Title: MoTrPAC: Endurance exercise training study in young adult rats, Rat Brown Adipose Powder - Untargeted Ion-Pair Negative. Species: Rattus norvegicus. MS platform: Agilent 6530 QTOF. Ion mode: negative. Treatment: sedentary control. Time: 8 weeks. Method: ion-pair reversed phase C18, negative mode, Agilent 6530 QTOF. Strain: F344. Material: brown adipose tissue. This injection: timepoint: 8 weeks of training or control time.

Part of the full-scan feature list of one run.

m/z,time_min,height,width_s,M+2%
369.000,13.09,3.4e3,24,-
343.260,13.09,2.9e3,9,-
875.051,13.09,2.8e3,6,-
429.011,13.09,2.7e3,31,-
566.033,13.09,2.6e3,23,-
526.034,13.09,2.3e3,13,-
143.108,13.11,1.0e4,5,-
473.010,13.11,5.6e3,28,-
491.008,13.11,4.8e3,45,-
421.009,13.11,3.3e3,23,-
392.999,13.11,2.7e3,6,-
544.032,13.11,2.4e3,20,-
251.096,13.12,1.1e4,5,-
385.270,13.12,6.8e3,6,-
513.023,13.12,5.2e3,20,-
497.021,13.12,4.7e3,26,-
541.026,13.12,4.6e3,24,-
427.004,13.12,3.0e3,29,-
431.019,13.12,2.6e3,18,-
662.043,13.12,2.5e3,8,-
506.018,13.12,2.4e3,19,-
575.033,13.14,5.2e3,6,-
499.020,13.14,4.6e3,36,-
485.013,13.14,4.2e3,23,-
604.036,13.14,2.8e3,29,-
630.030,13.14,2.8e3,11,-
389.006,13.14,2.4e3,17,-
911.033,13.14,2.3e3,28,-
487.018,13.16,6.3e3,55,-
531.019,13.16,5.6e3,63,-
541.014,13.16,5.1e3,29,-
543.030,13.16,4.6e3,8,-
819.040,13.16,3.8e3,14,-
437.010,13.16,2.9e3,12,-
878.195,13.16,2.8e3,8,-
694.033,13.16,2.8e3,10,-
387.014,13.16,2.7e3,11,-
893.053,13.16,2.4e3,16,-
560.037,13.16,2.4e3,30,-
537.018,13.17,7.7e3,54,-
579.025,13.17,6.8e3,61,-
378.154,13.17,5.9e3,5,-
671.034,13.17,5.1e3,27,-
451.019,13.17,3.9e3,45,-
375.179,13.17,3.8e3,4,-
833.045,13.17,3.7e3,16,-
459.008,13.17,3.5e3,14,-
433.013,13.17,3.2e3,35,-
853.038,13.17,3.1e3,19,-
461.014,13.17,2.9e3,29,-
596.029,13.17,2.6e3,26,-
678.038,13.17,2.5e3,14,-
586.027,13.17,2.4e3,24,-
583.029,13.19,7.5e3,39,-
519.025,13.19,5.9e3,32,-
453.013,13.19,3.6e3,26,-
652.033,13.19,3.0e3,18,-
907.060,13.19,2.5e3,51,-
611.032,13.21,6.3e3,34,-
459.011,13.21,3.8e3,12,-
881.048,13.21,3.2e3,17,-
550.018,13.21,3.2e3,55,-
407.005,13.21,2.6e3,27,-
600.031,13.21,2.6e3,10,-
493.018,13.22,5.3e3,59,-
483.015,13.22,4.9e3,18,-
511.020,13.22,4.5e3,47,-
503.011,13.22,4.3e3,40,-
479.019,13.22,4.3e3,36,-
763.039,13.22,4.2e3,19,-
403.007,13.22,2.8e3,20,-
714.039,13.22,2.7e3,15,-
857.047,13.22,2.7e3,23,-
909.064,13.22,2.5e3,30,-
873.043,13.22,2.4e3,22,-
525.028,13.24,4.3e3,34,-
682.043,13.24,2.6e3,18,-
538.023,13.24,2.4e3,8,-
565.029,13.26,7.0e3,25,-
547.026,13.26,6.0e3,35,-
561.025,13.26,5.9e3,35,-
515.020,13.26,5.6e3,59,-
503.020,13.26,4.9e3,8,-
447.011,13.26,3.4e3,28,-
578.038,13.26,3.1e3,17,-
887.057,13.26,2.9e3,41,-
590.034,13.26,2.7e3,28,-
391.000,13.26,2.5e3,18,-
593.026,13.27,6.8e3,51,-
543.020,13.27,5.1e3,60,-
467.010,13.27,3.6e3,27,-
592.035,13.27,3.5e3,34,-
881.061,13.27,3.2e3,39,-
425.008,13.27,3.1e3,35,-
564.029,13.27,2.9e3,48,-
435.002,13.27,2.8e3,22,-
536.018,13.27,2.4e3,23,-
569.022,13.29,9.0e3,45,-
551.024,13.29,7.5e3,53,-
611.027,13.29,7.2e3,32,-
